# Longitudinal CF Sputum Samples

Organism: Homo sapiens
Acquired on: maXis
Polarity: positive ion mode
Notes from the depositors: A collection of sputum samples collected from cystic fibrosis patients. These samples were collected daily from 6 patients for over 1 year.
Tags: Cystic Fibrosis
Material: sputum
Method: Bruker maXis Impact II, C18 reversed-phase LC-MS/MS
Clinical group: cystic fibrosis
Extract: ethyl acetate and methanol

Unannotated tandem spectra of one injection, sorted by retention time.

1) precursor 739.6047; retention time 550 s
(146.9794 4),
(184.0742 100),
(185.0767 25),
(186.0770 7),
(381.2952 41),
(382.2976 6),
(537.5223 4),
(683.4923 8),
(735.5687 4),
(736.5734 7)

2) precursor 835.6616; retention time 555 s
(146.9842 11),
(184.0732 100),
(361.2735 20),
(651.5252 30),
(652.5981 30),
(653.5530 18),
(774.5723 19),
(775.5237 12),
(776.5235 11),
(776.5822 33),
(777.4509 11),
(777.5861 13),
(833.6435 15),
(835.6695 69)

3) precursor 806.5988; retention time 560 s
(146.9818 24),
(184.0733 100),
(185.0761 6),
(337.2744 9),
(361.2719 10),
(389.3096 7),
(603.5434 10),
(605.5465 7),
(619.5251 7),
(625.5127 16),
(627.5242 7),
(749.5067 24),
(751.5203 12),
(804.5571 12)

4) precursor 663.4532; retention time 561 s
(184.0736 100),
(185.0739 20),
(264.2662 6),
(274.2811 4),
(439.2065 13),
(488.3064 4),
(495.2692 40),
(496.2689 13),
(497.2710 4),
(551.3269 30),
(552.3268 11),
(607.3912 9),
(608.4033 4),
(609.3896 5)

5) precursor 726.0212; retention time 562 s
(146.9812 25),
(184.0726 32),
(337.2740 79),
(338.2775 15),
(339.2880 21),
(363.2884 11),
(392.2896 8),
(542.4889 100),
(543.4930 37),
(544.4929 14),
(666.4764 82),
(667.4833 54),
(668.4865 12),
(685.4377 8)

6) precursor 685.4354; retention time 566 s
(126.1385 7),
(133.0860 13),
(145.9960 5),
(184.0751 11),
(187.0672 5),
(226.1174 6),
(249.1116 8),
(313.1808 5),
(321.1966 6),
(497.2684 7),
(500.4527 5),
(525.3867 5),
(609.4027 11),
(685.4319 100)

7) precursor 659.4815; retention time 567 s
(89.0612 6),
(111.1178 6),
(133.0870 7),
(177.1132 15),
(183.1144 6),
(184.0720 100),
(185.0742 8),
(227.8243 6),
(283.1753 8),
(431.2233 6),
(442.2744 6),
(607.3841 16),
(650.9579 6),
(650.9956 6)

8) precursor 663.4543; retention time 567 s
(104.1084 7),
(124.9957 5),
(165.0527 5),
(184.0739 100),
(185.0782 13),
(377.2094 7),
(379.1600 6),
(440.2146 5),
(465.2599 5),
(495.2676 30),
(496.2755 6),
(551.3267 22),
(552.3441 12),
(607.3860 7)

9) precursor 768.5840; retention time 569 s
(184.0735 100),
(563.5342 3),
(627.5298 4),
(709.5137 12),
(710.5153 6),
(768.5856 10)

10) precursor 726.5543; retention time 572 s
(146.9818 22),
(184.0728 27),
(337.2737 48),
(338.2758 13),
(339.2882 18),
(363.2901 10),
(392.2917 9),
(542.4916 100),
(543.4921 35),
(587.5344 8),
(666.4823 78),
(667.4854 33),
(668.4894 7),
(726.5526 15)

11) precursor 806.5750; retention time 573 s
(146.9808 32),
(184.0724 100),
(185.0776 6),
(337.2697 7),
(361.2711 10),
(603.5372 5),
(605.5474 5),
(625.5109 15),
(627.5309 12),
(665.5854 5),
(745.4822 5),
(749.5123 16),
(750.5082 6),
(804.5667 5)

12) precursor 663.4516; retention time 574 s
(173.0989 6),
(184.0731 100),
(237.1115 11),
(240.0653 7),
(247.2063 6),
(439.1866 8),
(495.2613 24),
(496.2692 10),
(551.3301 22),
(552.3280 6),
(557.4236 6),
(607.4039 12),
(608.4033 16),
(663.4440 10)

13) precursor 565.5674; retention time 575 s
(104.1090 11),
(184.0736 44),
(200.1230 6),
(281.2958 16),
(282.2773 98),
(283.2814 22),
(299.3034 27),
(310.3090 100),
(311.3094 49),
(325.1640 6),
(327.3368 12),
(328.3465 6),
(368.3505 8),
(563.3463 6)

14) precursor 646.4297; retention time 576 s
(135.0758 5),
(149.1313 5),
(207.1355 9),
(234.1479 9),
(264.1553 5),
(280.1517 6),
(336.2206 5),
(362.1455 5),
(422.2310 6),
(432.3127 6),
(474.2803 6),
(532.2905 5),
(586.4024 9),
(646.4272 100)

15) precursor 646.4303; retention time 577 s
(188.1415 6),
(208.1372 7),
(225.1127 17),
(234.1474 31),
(241.0986 9),
(243.1236 7),
(257.1045 6),
(262.1480 9),
(263.2747 6),
(280.1546 27),
(466.2732 6),
(474.2810 23),
(475.2831 11),
(646.4285 100)

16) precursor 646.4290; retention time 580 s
(184.0595 12),
(205.0818 13),
(216.0974 11),
(223.0979 31),
(234.1459 9),
(249.0760 9),
(262.2523 11),
(280.1577 27),
(281.1357 23),
(526.3831 9),
(586.4055 21),
(587.3994 10),
(644.4070 25),
(646.4275 100)

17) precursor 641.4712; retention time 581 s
(216.1378 30),
(234.1494 52),
(235.1489 11),
(253.1437 10),
(260.1333 10),
(262.1401 23),
(278.1393 17),
(280.1523 100),
(281.1529 18),
(298.1645 71),
(299.1662 16),
(340.1782 18),
(410.2955 12),
(639.4126 12)

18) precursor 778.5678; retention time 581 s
(95.0866 4),
(146.9825 11),
(184.0730 100),
(185.0751 7),
(186.0767 7),
(337.2703 5),
(361.2721 6),
(385.2711 11),
(387.2897 5),
(389.3058 11),
(392.2940 4),
(577.5175 5),
(599.4984 5),
(723.4913 7)

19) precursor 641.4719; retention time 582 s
(101.0726 10),
(161.1196 8),
(218.1477 11),
(234.1502 19),
(244.1421 22),
(262.1454 23),
(278.1324 21),
(280.1512 100),
(281.1535 12),
(298.1655 37),
(410.2874 9),
(472.2662 11),
(477.3208 14),
(639.3972 9)

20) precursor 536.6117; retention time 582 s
(104.1069 5),
(163.1098 5),
(208.1331 4),
(209.1519 4),
(236.1330 5),
(254.1405 8),
(255.1485 4),
(264.2704 6),
(282.2415 5),
(282.2792 10),
(310.3118 3),
(536.6063 100)

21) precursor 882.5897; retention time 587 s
(184.0730 100),
(185.0775 18),
(186.0738 6),
(283.0155 4),
(413.2644 16),
(414.2632 5),
(434.1870 4),
(473.3272 4),
(495.2998 25),
(496.3085 10),
(878.6882 8),
(879.7001 8),
(880.7104 5),
(882.5869 86)

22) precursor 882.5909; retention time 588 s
(184.0744 100),
(185.0766 15),
(185.1136 5),
(341.3083 5),
(407.2366 6),
(413.2674 10),
(494.3039 5),
(495.3006 56),
(604.5469 5),
(627.5323 7),
(674.6624 5),
(878.7047 22),
(879.7213 17),
(882.5949 98)

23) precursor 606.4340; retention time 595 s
(189.1285 12),
(217.1211 57),
(235.1349 19),
(258.1477 90),
(276.1601 100),
(277.1575 26),
(322.1697 31),
(323.1732 25),
(336.1779 67),
(382.1855 16),
(434.2943 49),
(435.2954 22),
(494.3251 15),
(606.4344 55)

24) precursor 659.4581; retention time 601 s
(121.1029 9),
(140.9998 8),
(155.1120 8),
(207.1430 10),
(251.1367 7),
(266.1727 9),
(279.1659 9),
(353.2107 11),
(417.2661 13),
(418.2744 9),
(547.3192 14),
(577.4446 12),
(599.4600 16),
(659.4584 100)

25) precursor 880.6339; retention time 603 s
(184.0737 100),
(185.0790 9),
(282.2748 5),
(283.2790 5),
(318.2960 8),
(538.5176 29),
(539.5303 9),
(556.5289 61),
(557.5385 19),
(558.5493 5),
(603.5284 3),
(877.6857 6),
(878.6957 15)

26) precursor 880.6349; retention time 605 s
(184.0732 100),
(185.0705 6),
(217.1322 4),
(300.2867 5),
(318.2994 5),
(520.5072 4),
(538.5181 36),
(539.5197 15),
(556.5285 70),
(557.5308 43),
(558.5387 9),
(876.6984 9),
(877.6805 10),
(878.6919 13)

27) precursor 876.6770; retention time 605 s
(146.9814 4),
(184.0733 100),
(185.0778 4),
(282.2867 3),
(538.5178 11),
(556.5293 27),
(557.5316 6),
(808.5756 5),
(809.5744 4),
(815.5787 9),
(816.5892 4),
(873.6345 4),
(874.6526 8),
(876.6829 16)

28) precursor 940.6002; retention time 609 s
(415.1857 4),
(529.3162 4),
(583.2429 9),
(621.2918 4),
(637.2993 5),
(638.3009 3),
(639.2996 4),
(693.3598 3),
(694.3713 4),
(695.3760 4),
(751.4152 3),
(937.5759 11),
(938.5919 3),
(940.6002 100)

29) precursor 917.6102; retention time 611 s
(99.0427 46),
(152.0721 33),
(185.0724 32),
(239.0996 52),
(254.2619 40),
(259.1765 33),
(415.1722 100),
(416.1789 31),
(473.2500 86),
(494.3507 37),
(527.2957 38),
(581.2285 58),
(621.2951 33),
(768.5717 43)

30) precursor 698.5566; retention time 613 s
(184.0731 72),
(262.2525 100),
(263.2564 19),
(280.2646 13),
(339.2863 58),
(364.2675 25),
(500.4800 11),
(501.4874 10),
(514.4545 26),
(518.4949 24),
(519.5043 10),
(561.5300 10),
(638.4479 25),
(695.6080 11)

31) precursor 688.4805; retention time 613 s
(124.0862 9),
(184.0707 22),
(205.0904 20),
(217.1559 8),
(269.1021 12),
(269.1360 9),
(308.1519 14),
(325.1638 9),
(327.1755 12),
(500.2121 8),
(576.3630 12),
(628.4615 17),
(686.4529 21),
(688.4808 100)

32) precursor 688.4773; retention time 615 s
(97.0639 8),
(184.0701 21),
(210.2249 9),
(249.1089 10),
(251.0891 26),
(308.1487 9),
(516.3185 8),
(580.3428 9),
(628.4556 12),
(629.4507 8),
(685.4717 11),
(686.4603 35),
(686.5402 23),
(688.4792 100)

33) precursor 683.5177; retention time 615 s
(177.1142 9),
(234.1499 12),
(251.0905 7),
(260.1278 8),
(272.1216 9),
(280.1591 10),
(288.1397 7),
(290.1408 28),
(294.1326 7),
(306.1328 10),
(308.1482 100),
(309.1548 9),
(364.2129 13),
(680.5697 7)

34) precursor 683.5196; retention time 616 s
(216.1390 13),
(234.1487 28),
(244.1295 18),
(251.0895 14),
(262.1417 33),
(280.1501 18),
(288.1302 12),
(290.1349 33),
(306.1333 17),
(308.1476 100),
(309.1487 21),
(326.1636 13),
(364.2152 12),
(681.5691 12)

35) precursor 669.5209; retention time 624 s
(184.0704 12),
(200.0845 6),
(211.0629 10),
(248.0138 7),
(249.0244 8),
(262.1459 8),
(311.2909 13),
(339.2411 15),
(340.2295 7),
(498.3473 10),
(507.4137 19),
(610.4545 6),
(612.4705 9),
(669.5226 100)

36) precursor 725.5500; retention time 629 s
(164.0075 14),
(184.0733 100),
(185.0760 23),
(307.3016 14),
(337.2733 86),
(339.2843 30),
(392.2967 24),
(542.4997 24),
(543.4911 13),
(587.5427 13),
(666.4869 30),
(667.5004 11),
(681.4890 28),
(725.5486 19)

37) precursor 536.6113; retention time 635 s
(281.2904 2),
(282.2804 29),
(284.3471 2),
(285.3326 4),
(294.2251 4),
(299.3054 9),
(379.2073 3),
(536.6124 100)

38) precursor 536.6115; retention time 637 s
(194.0849 2),
(199.1476 2),
(264.1201 2),
(264.2618 2),
(281.3118 4),
(282.2781 25),
(283.2732 4),
(299.3057 3),
(307.1129 2),
(363.2194 2),
(366.1877 2),
(431.4271 2),
(522.4132 2),
(536.6100 100)

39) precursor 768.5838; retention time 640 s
(137.1363 4),
(146.9836 5),
(164.0053 6),
(184.0742 100),
(341.3104 4),
(563.5410 8),
(627.5358 13),
(628.5363 10),
(629.5477 9),
(709.5151 21),
(710.5087 10),
(711.5132 6),
(725.5107 4),
(768.5844 24)

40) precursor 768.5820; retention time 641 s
(146.9809 10),
(184.0738 100),
(185.0755 7),
(341.3027 6),
(563.5378 9),
(585.5277 9),
(627.5327 20),
(628.5270 5),
(629.5585 15),
(707.4950 11),
(709.5114 29),
(710.5181 13),
(711.5189 5),
(768.5905 22)

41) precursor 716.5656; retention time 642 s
(184.0729 100),
(185.0734 7),
(252.2675 18),
(264.2682 73),
(265.2721 21),
(272.2563 7),
(282.2822 12),
(506.4933 8),
(518.4898 29),
(519.5012 8),
(520.5005 7),
(536.5046 13),
(577.5249 8),
(698.5568 6)

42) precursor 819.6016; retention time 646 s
(123.1147 4),
(184.0740 100),
(185.0744 8),
(631.3895 4),
(660.5339 4),
(758.5194 5),
(759.5212 5),
(760.5374 7),
(761.5493 4),
(763.5599 9),
(815.5428 4),
(816.5699 5),
(816.6432 5),
(819.6077 7)

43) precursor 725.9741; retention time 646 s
(184.0739 10),
(249.1116 14),
(293.1349 11),
(337.2712 100),
(339.2878 33),
(390.2780 13),
(392.3007 13),
(513.3934 24),
(514.3936 18),
(557.4156 11),
(587.5390 26),
(666.4883 10),
(681.4797 13),
(722.5976 11)

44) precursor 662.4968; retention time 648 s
(122.1038 7),
(128.0376 7),
(184.0730 9),
(184.1217 12),
(248.0913 9),
(311.2907 16),
(403.2783 8),
(503.2903 6),
(521.4376 8),
(550.3644 18),
(551.3661 6),
(660.3405 6),
(662.4983 100)

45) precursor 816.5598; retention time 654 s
(124.9995 3),
(184.0733 100),
(185.0750 9),
(283.1254 11),
(284.1171 4),
(615.5571 5),
(625.5107 4),
(755.4841 3),
(757.5303 6),
(759.5408 3),
(761.5544 5),
(812.5958 4),
(814.5430 12),
(816.5641 34)

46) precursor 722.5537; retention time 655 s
(184.0736 54),
(185.0779 4),
(720.5886 3),
(722.5533 100)

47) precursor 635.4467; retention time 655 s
(184.0719 6),
(213.1160 7),
(267.2826 6),
(268.3029 11),
(286.3123 5),
(349.2324 5),
(394.1883 6),
(521.3097 7),
(523.3256 26),
(524.3167 5),
(633.4281 35),
(633.4863 7),
(633.5720 8),
(635.4490 100)

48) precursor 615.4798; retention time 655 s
(104.1031 12),
(149.0933 7),
(177.0874 100),
(178.0918 26),
(181.0780 7),
(193.1189 68),
(237.1470 9),
(265.1723 10),
(309.2005 55),
(337.2337 51),
(338.2335 9),
(469.3486 46),
(497.3741 16),
(613.4618 7)

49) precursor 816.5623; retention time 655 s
(184.0728 100),
(185.0730 3),
(237.1328 3),
(283.1131 9),
(362.2054 3),
(363.1655 7),
(746.5217 3),
(757.5256 4),
(759.5504 4),
(760.5382 5),
(814.5395 5),
(816.5640 22)

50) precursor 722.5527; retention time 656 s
(184.0732 43),
(185.0780 2),
(720.5861 1),
(722.5535 100)

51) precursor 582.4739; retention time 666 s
(102.0899 7),
(123.1216 13),
(282.2810 10),
(311.2908 25),
(312.3212 8),
(313.3029 11),
(323.1944 9),
(327.3309 13),
(367.2170 10),
(368.3510 100),
(368.4077 9),
(369.3568 24),
(396.3655 8),
(582.4825 21)

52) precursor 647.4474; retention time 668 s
(190.1302 13),
(199.1108 10),
(211.0576 37),
(229.0722 15),
(240.1367 10),
(255.1273 12),
(286.1464 15),
(304.1548 22),
(350.1560 19),
(360.2207 11),
(406.2230 12),
(490.3513 14),
(535.3220 16),
(647.4454 100)

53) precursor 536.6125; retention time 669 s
(203.1821 2),
(205.0855 1),
(209.0832 2),
(215.0512 1),
(255.1213 3),
(277.1413 1),
(282.2795 15),
(283.2843 3),
(284.3266 4),
(299.3085 3),
(352.1895 2),
(515.3102 1),
(533.2449 1),
(536.6099 100)

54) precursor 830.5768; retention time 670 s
(184.0742 54),
(297.1320 7),
(334.1619 10),
(335.1623 8),
(350.1579 7),
(361.2708 10),
(647.4975 11),
(770.5526 14),
(771.5046 7),
(771.5457 6),
(772.4800 7),
(827.5848 7),
(828.5713 14),
(830.5744 100)

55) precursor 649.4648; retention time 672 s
(195.0647 4),
(197.0745 3),
(213.0778 10),
(214.0740 6),
(215.0874 4),
(425.2080 6),
(477.3107 7),
(535.3210 5),
(537.3371 12),
(537.4133 5),
(538.3441 10),
(589.4398 10),
(647.4475 21),
(649.4617 100)

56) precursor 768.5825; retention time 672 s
(95.0865 8),
(164.0063 10),
(184.0730 100),
(195.0047 7),
(563.5378 18),
(585.5155 8),
(627.5299 14),
(629.5524 14),
(630.5482 9),
(709.5134 47),
(710.5256 8),
(727.4773 10),
(766.5701 10),
(768.5900 50)

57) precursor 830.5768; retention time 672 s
(184.0734 40),
(295.1133 13),
(311.1206 6),
(334.1634 11),
(446.3337 8),
(647.5013 10),
(651.5935 9),
(769.6142 10),
(770.5698 9),
(771.4970 10),
(771.5555 9),
(772.5115 7),
(828.5589 12),
(830.5781 100)

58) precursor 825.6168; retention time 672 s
(146.9819 12),
(184.0737 100),
(237.1590 7),
(287.1992 8),
(295.1175 14),
(306.1653 15),
(334.1661 34),
(335.1677 12),
(352.1788 45),
(353.1749 18),
(392.1826 8),
(464.2992 11),
(763.5750 12),
(822.5462 10)

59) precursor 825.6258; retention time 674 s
(184.0733 100),
(185.0793 9),
(270.1471 7),
(288.1612 14),
(307.1707 9),
(334.1644 34),
(352.1747 43),
(464.3012 8),
(643.4631 7),
(697.4724 7),
(756.5330 8),
(763.5624 11),
(768.5872 8),
(822.6322 13)

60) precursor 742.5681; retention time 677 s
(146.9830 6),
(184.0730 100),
(308.1498 29),
(309.1542 7),
(537.5227 8),
(599.4969 6),
(603.5295 12),
(605.5529 17),
(682.4929 6),
(683.4977 26),
(684.5083 17),
(685.5112 6),
(740.5685 6),
(742.5644 16)
